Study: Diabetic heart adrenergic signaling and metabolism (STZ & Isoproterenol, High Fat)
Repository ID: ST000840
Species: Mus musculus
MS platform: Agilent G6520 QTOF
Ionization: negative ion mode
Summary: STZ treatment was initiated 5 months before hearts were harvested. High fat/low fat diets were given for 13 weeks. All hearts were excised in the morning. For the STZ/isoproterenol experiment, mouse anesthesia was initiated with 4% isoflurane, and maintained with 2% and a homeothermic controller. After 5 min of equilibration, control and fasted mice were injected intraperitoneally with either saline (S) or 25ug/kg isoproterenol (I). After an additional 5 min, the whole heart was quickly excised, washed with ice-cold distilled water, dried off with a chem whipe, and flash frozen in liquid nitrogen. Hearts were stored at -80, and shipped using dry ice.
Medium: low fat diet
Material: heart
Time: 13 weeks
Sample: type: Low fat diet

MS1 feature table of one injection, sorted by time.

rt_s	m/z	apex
1895	700.477	3.5e3
1897	798.511	8.2e2
1898	841.543	9.3e2
1898	866.540	9.1e2
1899	830.469	1.2e3
1899	1025.325	9.4e2
1900	745.486	1.0e3
1901	812.503	1.9e3
1903	854.535	8.7e2
1904	777.504	8.9e2
1905	407.137	1.3e3
1906	804.446	1.7e3
1906	443.112	1.6e3
1908	758.540	4.0e3
1908	770.508	1.3e3
1908	726.505	1.0e3
1908	787.490	8.9e2
1912	873.566	9.2e2
1912	760.511	8.2e2
1914	959.940	1.3e3
1914	751.493	8.9e2
1914	670.553	8.8e2
1915	1023.323	1.2e3
1916	912.534	8.7e2
1917	805.452	1.1e3
1917	198.943	9.6e2
1917	733.479	9.0e2
1917	282.236	8.5e2
1918	770.513	1.2e3
1920	479.156	9.5e2
1922	732.479	1.8e3
1922	289.047	8.4e2
1923	889.539	2.4e3
1925	256.220	1.1e3
1925	253.203	9.8e2
1927	806.450	1.2e3
1927	1024.331	8.0e2
1928	849.536	9.3e2
1929	407.141	1.2e3
1931	233.032	9.9e2
